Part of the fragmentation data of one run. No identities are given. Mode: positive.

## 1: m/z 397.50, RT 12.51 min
strong (>30%): 59.0606
medium (5-30%): 69.0699 79.0590 89.0657 96.0851 114.0913 128.9534 133.0858
weak (<5%): 55.0545 57.0701 60.0639 67.0543 71.0855 73.0284 73.0648 81.0772 87.0500 91.0594 99.0474 101.0620 104.9935 105.0711 115.0753 149.0233 177.1120 322.2486 340.2592

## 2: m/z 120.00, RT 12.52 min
strong (>30%): 58.0654 59.0732 60.0446 91.0594 118.0862
medium (5-30%): 53.0389 55.0545 56.0497 58.0290 59.0606 62.9292 64.9274 65.0387 67.0543 69.0336 69.0699 79.0590 81.0772 95.0534 96.0487 98.9875 100.0790 105.0459 105.0711 112.0994 113.1073
weak (<5%): 50.0155 51.0233 53.0025 55.0181 59.0494 70.0651 79.9604 80.0543 93.0741 114.0913

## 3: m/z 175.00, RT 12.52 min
strong (>30%): 55.0545 59.0606 62.9292 64.9274 65.0387 72.0444 83.0930 91.0594 118.0862 135.0439 138.9927 140.9908
medium (5-30%): 51.0233 53.0389 58.0654 59.0493 63.9287 67.0543 68.0496 69.0699 71.0492 71.0604 73.0760 79.0590 81.0772 89.0769 93.0741 95.0534 95.0898 98.9875 100.1154 105.0347 105.0711 107.0867 109.0648 119.0604

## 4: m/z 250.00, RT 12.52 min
strong (>30%): 59.0606 68.0495 91.0594 93.0741 181.1698
medium (5-30%): 51.0233 53.0389 55.0545 57.0701 62.9292 63.9287 65.0387 67.0543 69.0699 71.0604 77.0409 79.0590 81.0772 83.0930 89.0657 95.0534 95.0898 102.0937 105.0347 105.0459 105.0710 107.0867 109.0648 115.0542 121.0648 128.9534 140.1433 148.1120 165.0545 167.1542 225.0427

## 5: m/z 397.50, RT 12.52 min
strong (>30%): 59.0606
medium (5-30%): 69.0699 79.0590 89.0657 96.0851 114.0913 128.9534 133.0858
weak (<5%): 55.0545 57.0701 60.0640 62.9292 67.0543 71.0855 73.0284 73.0648 81.0772 87.0500 91.0594 99.0474 101.0620 105.0711 115.0753 149.0233 177.1121 216.1229 322.2486 340.2590

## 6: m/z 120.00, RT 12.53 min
strong (>30%): 58.0654 59.0732 60.0446 118.0862
medium (5-30%): 50.0155 51.0233 53.0025 53.0389 55.0545 56.0498 58.0290 59.0606 62.9292 64.9274 65.0387 67.0543 69.0335 69.0699 79.0590 81.0772 91.0594 95.0534 96.0487 98.9875 100.0790 105.0459 105.0711 112.0994 113.1073
weak (<5%): 55.0182 59.0494 70.0652 71.0491 80.0543 93.0741 114.0914

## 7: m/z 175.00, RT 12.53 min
strong (>30%): 55.0545 58.0654 59.0606 62.9292 64.9274 65.0387 67.0543 72.0444 81.0772 83.0930 91.0594 93.0741 100.1154 118.0862 135.0440 138.9927 140.9909
medium (5-30%): 51.0233 53.0389 63.9287 65.9256 69.0700 71.0491 73.0760 79.0590 89.0770 95.0534 95.0898 98.9875 105.0347 105.0711 107.0867 109.0648 109.1012 119.0603 167.1543

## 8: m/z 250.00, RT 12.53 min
strong (>30%): 59.0606 91.0594 181.1698
medium (5-30%): 51.0233 53.0389 55.0545 57.0701 58.0654 62.9292 65.0387 67.0543 68.0496 69.0699 71.0604 77.0409 79.0590 81.0772 83.0930 89.0657 93.0741 95.0534 95.0898 102.0936 105.0459 105.0711 107.0867 109.0648 115.0542 119.0603 121.0648 128.9534 140.1433 148.1120 165.0546 167.1542 225.0428

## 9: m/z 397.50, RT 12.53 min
strong (>30%): 59.0606
medium (5-30%): 69.0700 79.0590 89.0658 96.0851 114.0914 128.9535 133.0859 216.1230 316.2117
weak (<5%): 55.0182 55.0545 57.0702 60.0639 67.0543 71.0856 73.0284 73.0648 81.0772 87.0500 91.0594 99.0474 101.0620 105.0711 115.0753 149.0234 164.9206 176.0918 177.1122 322.2487 340.2592

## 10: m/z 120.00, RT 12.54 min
strong (>30%): 58.0653 59.0732 60.0446 118.0862
medium (5-30%): 50.0155 51.0233 53.0389 55.0545 56.0497 58.0290 59.0606 62.9292 64.9273 65.0387 67.0543 69.0335 69.0699 79.0590 81.0772 91.0593 95.0534 96.0487 98.9875 100.0790 105.0459 105.0711 112.0994 113.1072
weak (<5%): 53.0025 55.0181 59.0493 70.0652 79.9604 93.0740 112.0392 114.0913

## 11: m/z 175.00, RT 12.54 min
strong (>30%): 55.0545 59.0606 62.9292 64.9273 65.0387 72.0444 83.0930 91.0593 118.0862 135.0439 138.9926 140.9908
medium (5-30%): 51.0232 53.0389 58.0653 63.9287 65.9256 67.0543 68.0495 69.0699 71.0491 79.0590 81.0772 89.0769 93.0741 95.0534 95.0898 98.9875 100.1154 105.0347 105.0710 107.0867 109.0648 109.1011 119.0604 167.1541

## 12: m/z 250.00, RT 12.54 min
strong (>30%): 59.0606 91.0593 181.1698 225.0427
medium (5-30%): 51.0233 53.0389 55.0545 57.0701 58.0654 62.9292 65.0387 67.0543 68.0495 69.0699 71.0604 77.0409 79.0590 81.0772 83.0930 93.0741 95.0534 95.0898 102.0936 105.0459 107.0867 109.0648 115.0542 119.0603 121.0647 121.1011 128.0620 128.9534 140.1433 148.1120 165.0545 167.1542

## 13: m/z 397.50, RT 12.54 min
strong (>30%): 59.0606 216.1229
medium (5-30%): 55.0181 69.0699 79.0590 89.0657 96.0851 99.0474 114.0913 128.9534 133.0858 176.0917 316.2115
weak (<5%): 55.0545 57.0701 58.0654 60.0639 62.9292 67.0543 71.0855 73.0284 73.0648 81.0772 84.0874 85.0715 87.0500 91.0594 105.0711 115.0753 149.0233 159.0651 177.1121 217.1266 317.2148 322.2486 340.2591

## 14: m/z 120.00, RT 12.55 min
strong (>30%): 58.0654 59.0732 60.0446 100.0790 118.0862
medium (5-30%): 50.0155 51.0233 53.0389 55.0545 56.0498 58.0290 59.0606 62.9292 64.9274 65.0387 67.0543 69.0336 69.0699 79.0590 81.0772 91.0594 93.0741 95.0534 96.0488 98.9875 105.0460 105.0711 112.0994 113.1073
weak (<5%): 53.0025 55.0181 59.0494 70.0652 71.0492 95.0898 114.0914

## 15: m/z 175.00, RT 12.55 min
strong (>30%): 55.0545 62.9292 64.9274 65.0387 83.0930 91.0594 118.0862 138.9927 140.9909
medium (5-30%): 51.0233 53.0389 58.0654 59.0606 63.9287 65.9256 67.0543 68.0496 69.0699 71.0492 72.0444 73.0760 79.0590 81.0772 93.0741 95.0534 95.0898 100.1154 105.0347 105.0711 107.0867 109.0648 109.1012 119.0603 121.9662 135.0440 167.1542

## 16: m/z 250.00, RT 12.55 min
strong (>30%): 59.0606 91.0594 181.1699 225.0429
medium (5-30%): 51.0233 53.0389 55.0545 57.0702 58.0654 62.9292 63.9287 65.0387 67.0544 68.0496 69.0700 77.0409 79.0590 81.0772 83.0930 93.0741 95.0534 95.0898 102.0937 105.0459 105.0710 107.0867 109.0648 115.0542 121.0648 121.1011 128.0620 128.9535 140.1434 148.1121 165.0547 167.1543

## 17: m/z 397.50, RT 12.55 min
strong (>30%): 59.0606 216.1230 316.2115
medium (5-30%): 55.0181 55.0545 57.0702 69.0700 79.0590 85.0715 87.0500 89.0658 96.0851 99.0474 114.0914 128.9534 133.0859 159.0651 176.0918 217.1266 317.2150
weak (<5%): 58.0654 67.0543 71.0855 73.0284 81.0772 84.0875 91.0594 101.0620 102.0937 105.0711 115.0753 123.1168 149.0234 177.1121 322.2486 340.2592

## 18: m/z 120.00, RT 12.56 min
strong (>30%): 58.0653 59.0731 60.0446 118.0862
medium (5-30%): 50.0155 51.0233 53.0389 55.0545 56.0497 58.0290 59.0606 62.9292 64.9274 65.0387 67.0543 69.0335 69.0699 79.0590 81.0772 91.0593 95.0534 96.0486 98.9875 100.0790 105.0459 105.0711 112.0994 113.1072
weak (<5%): 53.0025 55.0181 59.0494 70.0651 93.0740 110.0599 112.0392 114.0913

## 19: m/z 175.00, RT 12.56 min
strong (>30%): 55.0545 58.0654 59.0606 62.9292 64.9274 65.0387 72.0444 83.0930 91.0594 118.0862 138.9926 140.9908
medium (5-30%): 51.0233 53.0389 63.9287 65.9256 67.0543 68.0496 69.0699 71.0492 71.0604 73.0760 79.0590 81.0772 93.0741 95.0534 95.0898 100.1154 105.0346 105.0711 107.0867 109.0648 109.1012 119.0604 135.0440 167.1542

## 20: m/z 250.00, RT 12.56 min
strong (>30%): 59.0606 91.0594 93.0741 225.0428
medium (5-30%): 51.0233 53.0389 55.0545 57.0701 58.0654 62.9292 63.9287 65.0387 67.0543 68.0496 69.0699 77.0409 79.0590 81.0772 83.0930 95.0534 95.0898 99.0474 102.0937 105.0460 107.0867 109.0648 115.0542 121.0648 121.1012 128.0620 128.9534 140.1434 148.1120 165.0546 167.1543 181.1699

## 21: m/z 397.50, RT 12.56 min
strong (>30%): 59.0606 176.0917 216.1229 316.2115
medium (5-30%): 55.0181 57.0701 79.0590 81.0772 84.0874 85.0715 87.0500 99.0474 114.0913 123.1168 128.9534 159.0651 217.1266 317.2149
weak (<5%): 55.0545 67.0543 69.0699 71.0855 73.0648 89.0657 91.0594 96.0851 102.0936 105.0711 115.0389 115.0753 133.0858 177.0952 184.1695 260.1492 322.2486 340.2591

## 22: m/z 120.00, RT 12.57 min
strong (>30%): 58.0654 59.0732 60.0446 118.0862
medium (5-30%): 50.0155 51.0233 53.0389 55.0545 56.0497 58.0290 59.0494 59.0606 62.9292 64.9274 65.0387 67.0543 69.0336 69.0700 79.0590 81.0772 91.0594 95.0534 96.0487 98.9875 100.0790 105.0459 105.0711 113.1072
weak (<5%): 53.0025 55.0181 70.0652 71.0492 82.0725 93.0741 112.0994 114.0913

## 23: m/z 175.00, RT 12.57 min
strong (>30%): 55.0545 62.9292 64.9273 83.0930 91.0593 118.0862 138.9926 140.9908
medium (5-30%): 51.0233 53.0389 58.0653 59.0606 63.9287 65.0387 67.0543 68.0495 69.0699 71.0492 71.0604 72.0444 73.0760 79.0590 81.0772 93.0741 95.0534 95.0898 98.9875 100.1154 105.0710 107.0867 109.0647 109.1011 119.0603 121.9661 135.0439 167.1542

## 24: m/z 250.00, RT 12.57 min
strong (>30%): 59.0606 91.0594
medium (5-30%): 51.0233 53.0389 55.0181 55.0545 57.0701 62.9292 63.9287 65.0387 67.0543 68.0496 69.0336 69.0700 77.0409 79.0590 81.0772 83.0930 93.0741 95.0534 95.0898 99.0474 102.0937 105.0459 105.0711 107.0867 115.0542 121.0648 121.1012 128.9535 140.1434 148.1120 165.0546 167.1543 181.1698 225.0428

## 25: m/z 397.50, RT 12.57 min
strong (>30%): 59.0606 216.1230 316.2116
medium (5-30%): 55.0181 57.0702 79.0590 81.0772 84.0874 85.0715 87.0500 99.0474 114.0914 123.1168 159.0652 176.0918 217.1266 317.2150
weak (<5%): 55.0545 67.0544 69.0700 73.0648 89.0658 91.0594 96.0851 102.0937 115.0390 128.9534 133.0859 177.0954 260.1494 322.2489 340.2591

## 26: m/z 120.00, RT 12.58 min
strong (>30%): 58.0654 59.0732 60.0446 118.0862
medium (5-30%): 50.0155 51.0233 53.0025 53.0389 55.0545 56.0498 58.0290 59.0494 59.0606 62.9292 64.9274 65.0387 67.0543 69.0336 69.0700 79.0590 81.0772 91.0594 95.0535 96.0487 98.9875 100.0791 105.0460 105.0711 112.0995 113.1073
weak (<5%): 55.0181 70.0652 71.0492 79.9604 80.0543 114.0913

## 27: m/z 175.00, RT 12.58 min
strong (>30%): 55.0545 62.9292 64.9274 83.0930 91.0594 118.0862 138.9927 140.9908
medium (5-30%): 51.0233 53.0389 58.0654 59.0606 63.9287 65.0387 65.9256 67.0543 68.0496 69.0699 71.0492 71.0604 72.0444 73.0760 79.0590 81.0772 89.0770 93.0741 95.0534 95.0898 98.9875 100.1155 105.0711 107.0867 109.0648 121.9662 135.0439 167.1542

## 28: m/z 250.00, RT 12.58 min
strong (>30%): 59.0606 91.0594 93.0741
medium (5-30%): 51.0233 53.0389 55.0182 55.0545 57.0701 58.0654 62.9292 65.0387 67.0544 68.0496 69.0699 71.0604 77.0409 79.0590 81.0772 83.0930 89.0658 95.0534 95.0898 99.0474 102.0937 105.0459 105.0711 107.0867 115.0542 121.0648 128.0620 128.9534 148.1120 165.0546 167.1543 181.1699 225.0428

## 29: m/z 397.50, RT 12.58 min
strong (>30%): 59.0606 216.1229 316.2115
medium (5-30%): 55.0181 57.0701 79.0590 81.0772 84.0874 85.0715 87.0500 99.0474 123.1168 159.0651 176.0917 217.1265 317.2149
weak (<5%): 55.0545 67.0543 69.0699 73.0648 89.0657 96.0851 102.0937 114.0913 115.0389 128.9534 133.0859 322.2486

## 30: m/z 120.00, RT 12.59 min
strong (>30%): 58.0653 59.0732 60.0446 100.0790 118.0862
medium (5-30%): 50.0155 53.0389 55.0545 56.0498 58.0290 59.0606 62.9292 64.9274 65.0387 67.0543 69.0336 69.0699 79.0590 81.0772 91.0594 95.0534 96.0487 98.9875 105.0459 105.0711 112.0994 113.1072 114.0913
weak (<5%): 51.0233 53.0025 55.0181 59.0494 70.0652 71.0492 93.0741 95.0898

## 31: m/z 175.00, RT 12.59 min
strong (>30%): 55.0545 62.9292 64.9273 83.0930 91.0594 118.0862 135.0439 138.9926 140.9908
medium (5-30%): 51.0233 53.0389 58.0654 59.0606 63.9287 65.0387 65.9256 67.0543 68.0495 69.0699 71.0491 72.0444 73.0760 79.0590 81.0772 89.0770 93.0741 95.0534 95.0898 98.9875 100.1154 105.0710 107.0867 109.0648 109.1012 121.9661 167.1542

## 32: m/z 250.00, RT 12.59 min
strong (>30%): 59.0606 91.0594 93.0741
medium (5-30%): 53.0389 55.0181 55.0545 57.0701 62.9292 65.0387 67.0543 68.0496 69.0699 71.0604 77.0409 79.0590 81.0772 83.0930 95.0534 95.0898 97.0681 99.0474 102.0936 105.0459 105.0710 107.0867 115.0542 121.0647 121.1011 128.0620 128.9534 148.1121 159.0651 165.0546 167.1543 181.1698 225.0428

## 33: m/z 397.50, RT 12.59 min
strong (>30%): 59.0606 216.1230 316.2115
medium (5-30%): 55.0181 79.0590 81.0772 84.0874 85.0715 87.0500 99.0474 114.0913 123.1168 159.0651 176.0917 217.1265 317.2149
weak (<5%): 55.0545 57.0701 67.0543 69.0699 73.0648 89.0657 96.0851 102.0936 115.0389 128.9534 133.0859 322.2487 340.2590

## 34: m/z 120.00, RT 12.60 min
strong (>30%): 58.0654 59.0732 60.0446 118.0862
medium (5-30%): 50.0155 53.0389 55.0545 56.0497 58.0290 59.0494 59.0606 62.9292 64.9274 65.0387 67.0543 69.0336 69.0700 79.0590 81.0772 91.0594 95.0534 96.0487 98.9875 100.0791 105.0460 105.0711 112.0994 113.1072
weak (<5%): 51.0233 53.0025 55.0181 70.0652 71.0492 72.0443 93.0740 114.0913

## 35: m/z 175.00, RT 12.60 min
strong (>30%): 55.0545 59.0606 62.9292 64.9274 83.0930 91.0594 118.0862 135.0440 138.9927 140.9909
medium (5-30%): 51.0233 53.0389 58.0654 63.9288 65.0387 65.9256 67.0544 68.0496 69.0700 71.0492 71.0604 72.0444 73.0760 79.0590 81.0772 89.0770 93.0741 95.0535 95.0898 100.1155 105.0711 107.0868 109.0648 109.1012 121.9662 167.1543

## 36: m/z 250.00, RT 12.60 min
strong (>30%): 59.0606 91.0594
medium (5-30%): 51.0233 53.0389 55.0545 57.0702 58.0654 62.9292 65.0387 67.0544 68.0496 69.0700 71.0604 77.0409 79.0590 81.0772 83.0930 93.0741 95.0534 95.0898 99.0474 102.0937 105.0460 105.0711 107.0868 109.1012 115.0543 121.0648 121.1012 128.0621 128.9535 148.1121 165.0547 167.1543 181.1699 225.0429

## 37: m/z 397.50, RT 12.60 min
strong (>30%): 59.0606 216.1230 316.2116
medium (5-30%): 55.0181 79.0590 81.0772 84.0875 85.0715 87.0500 99.0474 114.0914 123.1168 159.0652 176.0918 217.1266 317.2151
weak (<5%): 55.0545 57.0701 67.0543 69.0700 73.0648 89.0658 91.0594 95.0898 96.0851 102.0937 115.0390 128.9535 133.0859 322.2487 340.2592

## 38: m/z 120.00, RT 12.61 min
strong (>30%): 58.0654 59.0732 60.0446 100.0791 118.0862
medium (5-30%): 50.0155 51.0233 53.0025 53.0389 55.0545 56.0497 58.0290 59.0606 62.9292 64.9274 65.0387 67.0543 69.0336 69.0700 79.0590 81.0772 91.0594 95.0534 96.0487 98.9875 105.0459 105.0711 112.0995 113.1072
weak (<5%): 55.0182 59.0494 70.0652 71.0492 93.0741 95.0898 114.0913

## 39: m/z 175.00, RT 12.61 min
strong (>30%): 55.0545 59.0606 62.9292 64.9274 83.0930 91.0593 118.0862 138.9926 140.9908
medium (5-30%): 51.0233 53.0389 58.0653 63.9287 65.0387 65.9256 67.0543 68.0495 69.0699 71.0491 71.0604 72.0444 73.0760 79.0590 81.0772 89.0770 93.0741 95.0534 95.0898 100.1154 105.0710 107.0867 109.0648 109.1012 121.9661 135.0439 167.1542

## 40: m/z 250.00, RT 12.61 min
strong (>30%): 59.0606 91.0594 93.0741
medium (5-30%): 51.0233 53.0389 55.0545 57.0701 58.0654 62.9292 63.9287 65.0387 67.0543 68.0496 69.0699 77.0409 79.0590 81.0772 83.0930 95.0534 95.0898 99.0474 102.0936 105.0459 105.0710 107.0867 109.1012 111.0804 115.0542 121.0648 121.1011 128.0620 128.9534 148.1120 165.0546 167.1543 225.0429

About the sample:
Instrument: Q Exactive HF-X
Study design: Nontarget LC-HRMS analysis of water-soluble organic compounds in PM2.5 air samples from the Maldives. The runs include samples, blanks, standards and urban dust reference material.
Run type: blank
Title: MCOH LC-Orbitrap HRMS ESI+ WSOC Dataset
